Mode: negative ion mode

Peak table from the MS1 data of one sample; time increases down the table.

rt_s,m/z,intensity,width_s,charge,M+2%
779,835.501,5.3e0,4,-,-
780,263.171,1.0e1,5,-,-
780,145.931,9.0e0,5,-,-
780,744.486,5.1e0,4,-,-
780,977.392,3.0e0,6,-,-
780,134.987,7.1e0,5,-,-
780,853.415,4.1e0,3,-,-
781,705.451,1.9e1,11,-,-
781,134.992,1.0e1,8,-,-
781,104.931,5.1e0,6,-,-
781,311.165,3.1e1,4,-,-
781,518.959,1.3e1,7,-,-
781,171.877,6.6e0,5,-,-
781,768.527,4.1e0,4,-,-
782,486.286,2.9e1,10,-,-
782,216.867,1.9e1,2,-,-
782,136.896,1.5e1,8,-,-
782,173.871,8.9e0,5,-,-
783,118.994,1.3e1,5,-,-
783,178.976,1.0e1,3,-,-
783,172.863,1.1e1,5,-,-
783,187.854,8.1e0,7,-,-
783,187.978,7.1e0,4,-,-
783,316.865,4.1e0,6,-,-
784,174.864,1.8e1,10,-,-
784,117.931,4.0e1,18,-,-
784,137.009,3.6e1,18,-,-
784,134.894,2.2e1,4,-,-
784,707.460,2.1e1,4,-,-
784,183.010,7.3e0,5,-,-
785,125.930,2.8e1,24,-,-
785,134.980,6.1e0,4,-,-
785,176.863,6.1e0,4,-,-
785,142.935,5.6e0,4,-,-
785,102.954,1.6e1,2,-,-
785,123.905,1.0e1,5,-,-
786,206.971,1.8e1,12,-,-
786,135.897,7.1e0,6,-,-
786,171.930,5.1e0,4,-,-
786,311.170,3.3e1,17,-,-
786,112.988,1.3e1,10,-,-
787,216.857,1.5e1,3,-,-
787,743.484,1.1e1,3,-,-
787,113.929,9.1e0,4,-,-
788,141.929,6.1e0,4,-,-
788,118.897,5.3e0,6,-,-
788,683.460,3.7e1,4,1,-
788,178.980,9.1e0,6,-,-
790,129.934,8.1e0,3,-,-
790,570.699,6.1e0,4,-,-
790,923.427,4.1e0,7,-,-
792,102.943,2.2e1,5,-,-
792,174.869,1.6e1,5,-,-
792,162.984,1.0e1,4,-,-
792,113.924,8.4e0,3,-,-
792,118.904,5.9e0,3,-,-
792,136.895,1.1e1,8,-,-
792,708.453,1.0e1,5,-,-
793,801.513,4.1e0,4,-,-
793,741.466,2.3e1,16,-,-
793,518.961,1.2e1,6,-,-
794,709.485,1.9e1,6,-,-
794,697.462,8.1e0,3,-,-
794,134.991,8.1e0,4,-,-
794,707.463,2.1e1,5,-,-
794,838.498,1.7e1,8,1,-
794,743.494,1.1e1,4,-,-
794,109.940,3.1e0,4,-,-
795,134.893,2.8e1,4,-,-
795,272.791,1.7e1,12,-,-
795,146.942,1.3e1,8,-,-
795,172.869,1.2e1,3,-,-
795,713.181,1.0e1,6,-,-
795,129.927,4.1e0,4,-,-
796,118.929,1.2e1,7,-,-
796,176.861,1.1e1,4,-,-
796,183.010,1.1e1,6,-,-
796,189.857,8.1e0,6,-,-
796,113.922,4.1e0,4,-,-
799,486.283,3.2e1,13,-,-
799,174.864,2.0e1,10,-,-
799,216.855,1.6e1,7,-,-
799,118.994,9.1e0,5,-,-
800,144.924,3.3e1,47,-,-
800,183.018,8.3e0,2,-,-
801,125.931,2.9e1,10,-,-
801,684.465,2.0e1,4,-,-
801,200.857,1.8e1,5,-,-
801,113.927,1.3e1,7,-,-
801,127.935,7.1e0,5,-,-
802,101.934,1.9e1,5,-,-
802,709.477,1.9e1,5,-,-
802,685.472,1.6e1,4,-,-
803,713.193,1.2e1,3,-,-
803,837.479,3.2e1,4,-,-
803,114.937,2.6e1,17,-,-
803,708.461,1.6e1,4,-,-
805,742.468,1.0e1,14,-,-
805,681.447,1.5e1,3,-,-
805,167.867,9.1e0,4,-,-
807,112.991,9.1e0,6,-,-
807,925.231,6.1e0,3,-,-
807,112.985,1.7e1,8,-,-
808,683.459,4.3e1,7,-,-
808,101.930,1.3e1,4,-,-
808,146.934,7.1e0,3,-,-
808,183.857,7.1e0,5,-,-
808,136.893,1.3e1,5,-,-
808,189.852,7.1e0,5,-,-
809,741.473,2.2e1,4,-,-
809,178.980,9.0e0,5,-,-
810,486.289,3.4e1,5,-,-
810,709.465,2.4e1,9,-,-
810,176.854,9.1e0,2,-,-
810,113.928,1.2e1,7,-,-
810,698.484,7.1e0,5,-,-
811,103.924,7.1e0,3,-,-
811,811.414,6.1e0,4,-,-
811,144.921,2.8e1,4,-,-
811,270.859,1.2e1,5,-,-
812,172.869,1.6e1,5,-,-
812,128.927,8.1e0,3,-,-
813,114.936,2.3e1,7,-,-
813,705.440,2.0e1,5,-,-
813,681.454,1.6e1,8,-,-
814,206.974,1.3e1,5,-,-
814,684.449,1.7e1,5,-,-
814,128.932,9.1e0,4,-,-
815,134.894,3.7e1,6,-,-
815,311.162,1.2e1,5,-,-
816,641.395,1.2e1,4,-,-
817,102.956,1.2e1,4,-,-
817,183.012,8.3e0,5,-,-
817,641.417,1.0e1,4,-,-
817,184.867,8.1e0,6,-,-
818,815.491,1.6e1,7,-,-
818,101.931,1.3e1,5,-,-
818,325.180,1.3e1,6,-,-
818,172.874,1.0e1,5,-,-
819,136.898,9.2e0,8,-,-
820,114.938,1.9e1,5,-,-
820,117.929,4.4e1,57,-,-
820,137.007,2.5e1,3,-,-
820,174.868,2.0e1,10,-,-
820,123.905,8.1e0,5,-,-
821,321.231,7.1e0,5,-,-
822,101.931,2.0e1,4,-,-
822,339.202,1.2e1,4,-,-
822,274.783,1.0e1,4,-,-
822,311.172,1.2e1,4,-,-
822,183.015,8.3e0,4,-,-
823,162.983,1.1e1,4,-,-
823,201.864,7.1e0,4,-,-
824,125.929,3.9e1,23,-,-
824,136.897,1.3e1,4,-,-
824,146.929,7.6e0,5,-,-
825,216.851,1.8e1,3,-,-
826,199.852,3.3e1,15,-,-
826,189.851,1.1e1,4,-,-
827,707.460,4.0e1,7,-,-
827,838.475,1.9e1,4,-,-
827,145.927,1.1e1,8,-,-
827,274.787,9.9e0,4,-,-
828,134.896,2.3e1,4,-,-
828,705.435,2.1e1,6,-,-
828,187.859,8.1e0,5,-,-
828,101.933,2.1e1,4,-,-
828,183.017,1.0e1,5,-,-
828,839.483,8.1e0,3,-,-
828,834.515,5.1e0,4,-,-
830,635.339,7.1e0,4,-,-
831,451.318,1.1e1,4,-,-
831,637.127,7.1e0,4,-,-
831,125.932,3.4e1,3,-,-
831,118.926,1.4e1,9,-,-
832,683.473,4.5e1,4,-,-
832,681.427,2.3e1,5,-,-
833,709.467,2.5e1,10,-,-
833,144.926,4.2e1,7,-,-
833,685.480,2.4e1,7,-,-
833,710.456,1.2e1,4,-,-
834,486.282,1.6e1,5,-,-
834,114.936,3.0e1,5,-,-
834,713.180,1.6e1,3,-,-
834,145.924,1.3e1,4,-,-
834,127.937,8.2e0,6,-,-
835,707.451,3.8e1,5,-,-
836,174.867,2.0e1,5,-,-
836,743.453,1.1e1,3,-,-
836,837.482,4.2e1,6,-,-
836,199.850,2.9e1,3,-,-
836,697.449,1.1e1,5,-,-
837,485.278,4.2e1,11,-,-
837,102.952,1.2e1,3,-,-
838,709.478,2.5e1,4,-,-
838,741.456,2.3e1,3,-,-
838,686.478,1.2e1,3,-,-
838,201.860,8.8e0,10,-,-
838,123.906,6.4e0,3,-,-
839,144.926,3.8e1,3,-,-
839,112.986,1.8e1,7,-,-
839,818.495,7.1e0,4,-,-
839,815.486,2.1e1,10,-,-
839,172.865,1.2e1,6,-,-
840,125.931,3.0e1,7,-,-
840,837.465,4.3e1,5,-,-
840,113.931,1.3e1,5,-,-
840,561.050,7.1e0,4,-,-
841,114.938,2.8e1,8,-,-
841,101.933,2.2e1,7,-,-
842,118.928,1.4e1,8,-,-
842,136.897,1.3e1,3,-,-
842,145.928,1.0e1,4,-,-
843,353.208,1.1e1,6,-,-
843,637.133,8.1e0,6,-,-
843,176.865,1.3e1,6,-,-
843,146.932,1.2e1,6,-,-
844,199.855,3.4e1,8,-,-
844,127.934,9.1e0,4,-,-
844,485.285,3.7e1,3,-,-
844,200.857,2.8e1,9,-,-
844,190.855,5.1e0,4,-,-
845,707.462,4.3e1,10,-,-
845,125.929,3.7e1,14,-,-
845,114.934,2.2e1,7,-,-
845,144.926,3.8e1,4,-,-
845,270.869,1.2e1,5,-,-
846,741.467,3.0e1,5,1,-
846,708.470,2.0e1,7,-,-
846,223.031,1.9e1,9,-,-
847,837.473,4.1e1,4,-,-
847,174.866,2.8e1,18,-,-
847,838.491,2.2e1,6,-,-
847,183.014,8.3e0,5,-,-
848,102.938,2.0e1,5,-,-
848,485.283,4.0e1,4,-,-
848,113.930,1.8e1,6,-,-
848,429.793,9.1e0,6,-,-
848,711.502,7.1e0,5,-,-
849,129.933,7.1e0,6,-,-
849,707.456,4.2e1,6,-,-
849,112.990,1.5e1,5,-,-
850,144.923,4.8e1,5,-,-
850,200.857,2.9e1,10,-,-
850,137.010,2.4e1,23,-,-
850,681.447,2.2e1,8,-,-
850,685.462,2.0e1,5,-,-
851,117.927,4.6e1,8,-,-
851,183.861,1.0e1,6,-,-
851,684.466,2.8e1,10,-,-
851,742.455,1.6e1,3,-,-
851,1099.319,5.1e0,4,-,-
852,325.189,1.9e1,5,-,-
852,176.867,1.2e1,10,-,-
852,707.466,4.4e1,3,-,-
852,199.850,4.1e1,4,-,-
853,199.855,3.5e1,7,-,-
853,709.478,3.1e1,17,1,-
853,815.496,3.4e1,4,-,-
853,741.456,3.0e1,8,-,-
854,134.896,3.7e1,25,-,-
854,189.862,1.1e1,4,-,-
854,197.864,5.7e0,4,-,-
854,102.939,1.8e1,4,-,-
854,706.433,1.0e1,4,-,-
855,741.474,3.2e1,8,-,-
855,114.934,2.4e1,6,-,-
855,817.504,1.0e1,4,-,-
855,109.941,6.1e0,6,-,-
855,299.266,5.1e0,6,-,-
856,707.459,5.3e1,7,-,-
856,837.481,4.6e1,16,-,-
856,136.895,1.9e1,6,-,-
856,276.796,1.0e1,5,-,-
856,169.868,8.0e0,4,-,-
856,168.994,5.1e0,4,-,-
857,705.436,2.1e1,8,-,-
857,126.933,6.0e0,6,-,-
858,101.933,2.1e1,9,-,-
858,684.478,2.5e1,6,-,-
858,325.180,2.4e1,6,-,-
859,144.924,4.7e1,8,-,-
860,137.011,1.9e1,3,-,-
861,485.273,2.9e1,6,-,-
861,681.447,2.8e1,5,-,-
861,102.934,2.1e1,4,-,-
861,175.865,6.1e0,3,-,-
861,172.867,1.2e1,6,-,-
861,397.265,9.1e0,3,-,-
861,127.932,8.1e0,6,-,-
862,837.464,4.3e1,6,-,-
862,250.871,7.1e0,4,-,-
862,201.858,1.3e1,5,-,-
863,125.930,3.3e1,18,-,-
863,325.186,2.6e1,8,-,-
863,128.930,7.1e0,6,-,-
863,118.927,1.8e1,5,-,-
863,112.987,1.8e1,13,-,-
864,173.933,4.7e0,3,-,-
864,113.929,1.8e1,12,-,-
865,708.465,2.9e1,5,-,-
865,684.464,2.8e1,10,-,-
866,742.472,2.1e1,5,-,-
866,713.178,1.9e1,3,-,-
866,925.226,1.3e1,6,-,-
867,201.863,1.1e1,5,-,-
867,840.500,8.1e0,3,-,-
867,114.937,2.9e1,8,-,-
867,685.464,2.3e1,3,-,-
868,707.468,5.6e1,3,-,-
868,653.258,1.4e1,4,-,-
868,697.490,1.4e1,3,-,-
868,741.466,2.9e1,9,-,-
869,451.312,1.6e1,4,-,-
870,681.442,3.3e1,5,-,-
870,126.931,7.0e0,5,-,-
871,189.854,7.8e0,6,-,-
872,137.011,1.7e1,6,-,-
872,201.853,1.2e1,7,-,-
873,705.441,2.5e1,4,-,-
873,742.476,1.7e1,7,-,-
873,290.792,7.0e0,5,-,-
873,101.937,2.6e1,6,-,-
874,681.437,2.8e1,5,-,-
875,200.856,3.2e1,16,-,-
875,329.123,1.3e1,5,-,-
875,123.903,1.0e1,4,-,-
875,708.469,2.8e1,7,-,-
876,114.937,2.2e1,7,-,-
876,102.935,2.0e1,14,-,-
877,123.901,1.3e1,5,-,-
878,485.275,2.7e1,3,-,-
878,815.498,2.7e1,16,-,-
878,293.175,1.0e1,4,-,-
878,137.010,1.7e1,3,-,-
878,451.335,1.6e1,6,-,-
879,837.477,4.1e1,16,-,-
879,655.418,2.9e1,5,-,-
879,713.169,1.8e1,8,-,-
879,146.930,1.1e1,4,-,-
880,637.144,1.1e1,5,-,-
880,174.868,2.6e1,3,-,-
880,113.928,2.0e1,5,-,-
880,136.893,1.8e1,17,-,-
881,681.445,2.9e1,6,-,-
882,112.986,2.4e1,13,-,-
882,669.522,1.1e1,3,-,-
883,681.293,3.4e1,4,-,-
883,465.340,1.5e1,4,-,-
883,409.247,3.6e1,7,-,-
884,837.491,3.6e1,4,-,-
884,708.470,3.3e1,4,-,-
884,141.926,1.0e1,7,-,-
884,189.851,9.7e0,3,-,-
885,698.474,1.8e1,5,-,-
885,125.901,8.7e0,4,-,-
885,709.476,4.6e1,16,-,-
885,685.493,3.3e1,6,-,-
885,409.241,2.4e1,5,-,-
885,742.467,2.2e1,7,-,-
886,126.936,9.1e0,4,-,-
887,118.929,2.3e1,10,-,-
887,176.865,1.4e1,4,-,-
887,172.868,1.3e1,14,-,-
887,837.478,3.6e1,7,-,-
888,741.466,4.2e1,6,-,-
888,815.488,3.2e1,7,-,-
889,199.855,5.2e1,7,-,-
889,669.507,1.4e1,5,-,-
889,1119.901,8.1e0,3,-,-
890,684.457,3.4e1,10,-,-
890,965.800,2.0e1,3,-,-
891,123.905,1.0e1,9,-,-
891,485.276,2.9e1,8,-,-
892,325.188,3.0e1,6,-,-
892,697.491,1.7e1,5,-,-
892,137.008,1.2e1,8,-,-
892,837.462,2.7e1,3,-,-
892,743.490,1.9e1,2,-,-
892,706.428,9.1e0,4,-,-
893,742.458,1.7e1,4,-,-
894,199.851,5.3e1,5,-,-
894,101.933,3.0e1,19,-,-
894,136.894,1.8e1,4,-,-
894,201.863,1.7e1,9,-,-
895,465.336,2.6e1,6,-,-
895,806.634,8.4e0,4,-,-
896,682.438,2.0e1,7,-,-
896,160.918,1.1e1,5,-,-
896,966.814,1.2e1,3,-,-
897,125.900,8.3e0,4,-,-
897,127.932,1.3e1,8,-,-
898,184.866,1.7e1,8,-,-
898,698.484,1.4e1,7,-,-
898,169.874,9.3e0,7,-,-
898,216.855,3.6e1,8,-,-
898,685.481,3.3e1,15,-,-
898,705.438,3.1e1,4,-,-
899,485.285,3.7e1,10,-,-
899,102.934,1.8e1,2,-,-
